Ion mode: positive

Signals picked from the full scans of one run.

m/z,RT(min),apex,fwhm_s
1741.281,3.80,4.2e2,3
563.103,3.80,2.8e2,4
1215.112,3.80,1.5e2,6
582.647,3.80,1.3e2,4
1214.108,3.80,1.1e2,6
580.106,3.81,2.7e2,7
579.097,3.81,2.2e2,6
583.334,3.81,1.2e2,4
613.098,3.81,2.2e2,7
584.311,3.81,1.0e2,6
603.095,3.81,8.5e1,5
727.162,3.83,1.0e2,3
408.164,3.84,1.4e2,5
245.179,3.86,3.0e2,3
422.138,3.87,1.2e2,3
566.121,3.89,2.8e3,3
612.124,3.92,5.2e3,4
449.083,3.92,4.1e2,3
1221.215,3.92,3.2e2,3
665.029,3.92,1.6e2,5
1831.306,3.92,1.5e2,2
1274.115,3.92,1.4e2,3
610.114,3.93,3.2e2,4
664.028,3.93,1.6e2,4
643.108,3.93,1.6e2,4
633.100,3.93,8.5e1,4
609.103,3.94,1.7e2,3
515.107,3.95,9.4e1,3
727.156,3.97,2.3e2,3
422.143,3.97,1.2e2,3
565.117,3.98,1.1e3,4
567.129,3.98,1.0e2,4
175.148,3.98,8.8e1,4
595.126,4.00,2.8e2,3
337.042,4.01,2.4e2,5
209.154,4.03,8.6e1,4
652.764,4.03,1.3e2,2
1182.120,4.05,1.4e2,3
565.081,4.06,6.9e3,2
566.117,4.06,5.1e3,5
547.110,4.06,5.1e2,3
1693.301,4.06,4.2e2,3
245.181,4.06,2.5e2,3
1130.212,4.06,2.3e2,3
567.309,4.06,1.6e2,4
567.632,4.06,1.3e2,5
565.812,4.07,1.3e2,4
727.156,4.08,1.5e2,4
956.061,4.08,1.0e2,3
729.997,4.08,1.0e2,2
340.059,4.09,6.7e2,3
449.071,4.12,3.0e3,2
450.085,4.12,1.0e3,3
448.074,4.12,1.6e2,4
773.134,4.14,2.3e3,3
1129.216,4.15,1.4e2,3
565.095,4.16,6.2e3,2
587.101,4.16,9.6e1,5
547.112,4.17,3.1e2,4
1129.206,4.17,1.3e2,4
595.125,4.21,1.5e3,3
339.058,4.23,8.7e1,3
237.186,4.25,8.6e1,4
596.130,4.29,5.0e3,3
433.090,4.29,5.2e2,3
649.045,4.29,1.8e2,4
1242.132,4.29,1.7e2,4
617.107,4.29,1.1e2,4
648.037,4.30,2.0e2,4
480.193,4.34,8.1e2,3
815.163,4.35,5.0e2,3
579.133,4.36,6.1e2,3
179.069,4.38,2.4e2,3
197.079,4.38,1.4e2,2
105.038,4.38,1.3e2,4
566.132,4.38,1.3e2,8
757.142,4.39,3.4e3,3
787.142,4.41,8.0e3,4
463.098,4.41,3.1e2,3
790.150,4.41,2.7e2,4
1411.249,4.41,1.3e2,3
1573.268,4.41,8.6e1,3
626.138,4.42,5.3e3,3
482.211,4.42,7.0e2,4
678.038,4.42,1.4e2,3
819.137,4.42,9.4e1,4
647.111,4.42,8.9e1,4
1302.150,4.42,8.6e1,2
679.049,4.43,1.3e2,4
647.118,4.43,9.0e1,4
535.109,4.45,1.0e3,3
480.194,4.46,8.4e2,3
496.192,4.49,1.0e2,2
801.159,4.52,1.5e2,4
683.096,4.52,2.3e3,3
609.108,4.52,2.1e2,3
654.097,4.52,1.1e2,2
595.126,4.54,5.8e2,4
715.082,4.54,1.3e2,5
279.162,4.55,1.2e2,3
433.089,4.56,7.3e2,3
757.141,4.58,2.9e3,3
787.150,4.59,2.8e3,3
579.132,4.59,4.6e2,7
579.138,4.60,4.0e2,4
581.115,4.62,2.9e2,3
347.153,4.62,2.1e2,3
163.134,4.62,1.1e2,4
370.229,4.63,1.3e2,4
639.113,4.63,1.0e3,3
339.058,4.63,3.5e2,3
669.118,4.65,4.4e3,3
503.162,4.65,2.4e2,3
701.105,4.65,1.1e2,3
593.113,4.66,2.4e2,4
147.046,4.68,1.2e2,4
464.101,4.71,2.5e2,3
449.077,4.73,2.0e3,3
450.087,4.73,5.8e2,3
655.139,4.74,8.5e1,2
479.089,4.76,6.6e2,3
321.047,4.77,2.2e2,3
823.152,4.84,1.1e2,3
802.165,4.85,6.9e3,3
854.071,4.85,9.5e1,2
855.076,4.85,1.1e2,4
741.151,4.86,2.3e3,5
177.056,4.86,9.5e1,5
741.147,4.87,1.7e3,5
775.183,4.87,1.3e2,3
773.712,4.87,1.2e2,3
772.159,4.88,5.4e3,3
793.133,4.89,8.9e1,3
655.143,4.90,6.1e2,3
385.110,4.90,8.9e1,4
347.061,4.91,1.6e2,3
509.101,4.91,9.5e1,3
515.127,4.94,9.2e1,3
579.134,4.96,3.6e2,4
580.144,4.96,1.2e2,4
639.149,5.03,2.2e3,3
609.141,5.06,7.1e2,3
158.963,5.06,9.9e1,32
577.117,5.09,9.1e2,4
625.135,5.12,6.1e2,3
317.018,5.12,1.3e2,4
447.161,5.12,1.0e2,4
569.157,5.12,1.1e2,4
741.147,5.13,3.0e2,3
595.128,5.13,2.9e2,3
552.223,5.13,1.8e2,5
787.148,5.14,1.3e2,3
191.142,5.14,1.1e2,3
801.163,5.15,3.9e2,3
393.182,5.15,9.7e1,4
771.156,5.16,4.8e2,4
799.109,5.18,9.0e1,3
433.091,5.20,3.5e2,3
353.071,5.23,4.8e2,3
859.128,5.25,1.1e3,3
829.126,5.28,1.3e2,5
985.183,5.29,2.3e3,3
494.098,5.29,2.3e3,3
495.113,5.29,7.3e2,4
492.101,5.29,1.4e2,3
1038.088,5.29,1.4e2,3
331.070,5.29,1.3e2,4
588.045,5.29,8.6e1,5
522.217,5.30,1.2e2,6
955.177,5.32,2.6e2,3
215.181,5.32,2.2e2,4
463.095,5.33,1.5e3,3
845.152,5.33,3.3e2,4
845.145,5.34,3.7e2,3
659.156,5.46,1.9e2,3
719.176,5.46,8.4e1,3
831.169,5.51,2.3e2,3
493.104,5.51,5.3e2,4
771.155,5.52,8.5e1,5
689.161,5.53,1.1e3,4
719.169,5.53,4.2e2,3
691.160,5.53,1.1e2,3
714.158,5.53,8.9e1,4
801.169,5.56,1.5e2,4
659.155,5.63,3.8e2,3
719.166,5.64,1.4e2,2
801.166,5.67,3.3e2,3
689.160,5.72,1.3e3,3
771.162,5.75,1.8e2,3
213.144,5.77,1.2e2,3
689.163,6.11,8.4e1,6
823.278,6.22,8.9e1,3
342.299,6.22,8.9e1,3
287.046,6.28,1.8e2,4
179.142,6.32,8.7e1,5
442.243,6.37,8.6e1,5
497.117,7.01,1.0e2,5
158.963,7.04,1.3e2,116
331.065,7.08,7.8e2,4
332.073,7.08,1.8e2,5
158.961,7.09,1.1e2,7
527.123,7.11,4.1e2,5
266.055,7.14,1.1e2,6
352.205,7.15,2.6e2,6
257.187,7.15,8.8e1,2
351.196,7.15,9.9e2,5
293.198,7.15,9.0e2,5
195.134,7.15,3.8e2,6
364.118,7.15,2.1e2,8
679.391,7.15,2.0e2,4
367.167,7.15,1.0e2,6
487.309,7.15,9.4e1,5
235.165,7.15,8.4e1,6
711.324,7.16,9.3e2,5
681.374,7.16,2.8e2,5
505.324,7.16,1.7e2,5
149.134,7.16,1.5e2,5
603.387,7.16,1.1e2,5
487.319,7.16,9.3e1,5
710.319,7.17,1.2e3,5
275.185,7.17,1.2e3,4
276.196,7.17,3.6e2,5
715.325,7.17,1.9e2,5
213.148,7.17,1.1e2,3
621.395,7.17,9.3e1,4
311.213,7.17,9.0e1,5
177.126,7.17,8.8e1,6
383.135,7.18,1.6e2,6
385.139,7.18,9.0e1,6
497.117,7.20,9.4e1,4
527.122,7.31,2.7e2,5
158.962,7.37,1.2e2,10
323.071,7.50,8.9e1,4
165.127,7.53,1.6e2,7
147.118,7.53,1.2e2,4
612.259,7.54,1.5e2,4
613.261,7.55,1.1e2,3
213.147,7.58,1.3e2,6
489.328,7.58,8.6e1,5
159.119,7.59,9.3e1,6
353.211,7.59,8.6e2,5
149.134,7.59,2.0e2,6
719.356,7.59,1.8e2,6
385.148,7.59,1.5e2,7
266.052,7.59,1.1e2,7
366.129,7.59,1.1e2,4
387.148,7.59,1.0e2,5
714.348,7.60,1.1e3,6
715.354,7.60,8.2e2,6
195.134,7.60,5.1e2,6
685.403,7.60,2.5e2,6
296.221,7.60,2.2e2,5
507.337,7.60,2.0e2,6
683.422,7.60,1.9e2,6
489.334,7.60,9.6e1,6
295.213,7.61,7.9e2,6
277.207,7.61,5.4e2,5
213.144,7.61,1.6e2,2
712.353,7.61,8.5e1,5
598.276,7.64,2.1e2,3
271.081,7.67,9.2e1,2
161.130,7.68,4.5e2,6
453.255,7.69,1.5e2,5
162.138,7.69,9.5e1,6
269.075,7.70,1.7e2,7
179.138,7.70,5.8e2,5
279.083,7.70,1.3e2,6
482.204,7.71,5.5e2,5
197.152,7.71,2.1e2,6
485.218,7.71,1.2e2,3
180.145,7.71,1.2e2,7
238.063,7.72,1.4e2,7
549.271,7.94,2.8e2,9
567.278,7.94,1.3e2,6
567.286,7.95,1.4e2,7
158.963,8.09,1.3e2,97
474.222,9.07,9.6e1,5
105.075,9.08,1.5e2,10
795.283,9.08,1.0e2,6
387.158,9.09,1.0e3,11
404.189,9.11,1.5e2,10
433.219,9.11,1.1e2,13
409.142,9.12,2.6e2,12
388.164,9.12,3.5e2,10
474.227,9.12,1.1e2,7
121.069,9.14,9.3e1,10
432.216,9.15,3.4e2,13
418.202,9.18,1.6e2,13
158.963,9.47,1.2e2,32
158.965,9.60,9.9e1,5
158.963,9.98,9.6e1,70
659.319,10.26,2.1e2,14
701.293,10.26,1.0e2,4
261.216,10.27,9.7e1,3
731.236,10.27,1.1e2,14
497.282,10.28,2.4e2,14
353.250,10.29,5.2e2,5
694.352,10.30,2.6e2,14
367.132,10.30,1.1e2,15
701.297,10.30,1.0e2,9
660.320,10.31,8.9e1,8
699.307,10.32,5.2e2,14
477.256,10.38,8.7e1,14
701.311,10.40,9.1e1,3
477.249,10.41,9.7e1,6
367.130,10.41,8.7e1,15
518.290,10.44,1.2e3,28
520.251,10.45,2.1e2,8
520.260,10.47,2.2e2,6
701.302,10.53,1.2e2,14
694.351,10.54,2.9e2,15
335.244,10.55,1.6e2,16
699.306,10.56,6.5e2,14
353.252,10.56,5.6e2,15
730.234,10.56,2.1e2,14
695.349,10.56,1.3e2,7
261.213,10.56,1.1e2,14
520.260,10.57,2.0e2,4
695.357,10.59,1.2e2,11
476.250,10.65,3.6e2,29
261.218,10.66,1.0e2,5
477.256,10.77,8.9e1,6
278.212,10.94,1.9e2,16
277.204,10.96,7.1e2,15
334.229,11.09,1.1e2,7
527.211,11.10,9.4e1,3
334.235,11.11,1.2e2,16
505.227,11.12,1.3e2,16
487.217,11.12,1.1e2,13
333.227,11.15,4.6e2,15
527.204,11.15,9.9e1,7
337.261,11.15,8.6e1,7
542.289,11.19,9.5e1,12
520.302,11.23,2.5e3,30
537.273,11.28,2.1e2,5
580.248,11.28,1.6e2,15
353.254,11.29,2.7e2,7
633.158,11.29,1.0e2,7
337.263,11.29,9.4e1,5
497.283,11.29,9.2e1,21
579.245,11.31,4.5e2,16
337.259,11.32,8.8e1,10
635.161,11.33,1.2e2,16
561.237,11.35,9.8e1,14
522.264,11.38,4.4e2,10
479.268,11.39,3.2e2,31
478.263,11.42,1.1e3,31
487.219,11.44,2.0e2,16
333.230,11.51,1.2e2,12
261.215,11.51,9.5e1,8
353.252,11.52,4.2e2,17
1051.538,11.52,1.3e2,6
469.209,11.53,1.0e2,16
1051.527,11.55,1.2e2,11
354.258,11.56,1.3e2,12
546.330,11.56,9.5e1,13
335.246,11.57,2.7e2,17
532.315,11.57,1.2e2,16
333.227,11.57,1.1e2,4
537.269,11.58,4.6e2,17
560.343,11.59,9.2e1,13
538.272,11.64,1.1e2,7
337.260,11.68,1.7e2,17
279.223,11.75,1.9e2,15
522.252,11.76,1.2e2,14
597.265,11.77,9.4e1,8
496.308,11.81,9.8e1,8
522.245,11.88,9.3e1,3
433.211,11.94,1.2e2,17
335.246,12.00,2.1e2,18
454.268,12.08,3.5e2,14
496.308,12.13,1.1e3,15
523.327,12.18,1.3e2,16
522.323,12.21,3.8e2,14
522.324,12.50,4.1e2,13
523.325,12.53,1.3e2,13
465.194,13.05,8.7e1,9
531.370,13.07,1.7e2,12
895.433,13.07,1.6e2,12
549.384,13.07,9.0e1,10
711.415,13.09,1.0e2,7
873.456,13.09,9.3e1,11
457.208,13.19,9.7e1,6
338.263,13.19,9.3e1,9
417.218,13.23,1.7e2,17
435.229,13.24,9.9e1,17
337.259,13.28,3.7e2,33
457.211,13.28,9.5e1,10
541.157,13.52,8.8e1,8
506.229,13.56,1.0e2,9
966.466,13.56,1.3e2,10
541.147,13.56,9.6e1,4
465.234,13.59,4.9e2,22
447.226,13.60,3.6e2,22
312.249,13.60,3.1e2,15
311.241,13.61,1.1e3,23
505.222,13.61,3.9e2,23
466.237,13.61,1.4e2,20
302.966,13.61,1.1e2,22
965.460,13.62,2.9e2,15
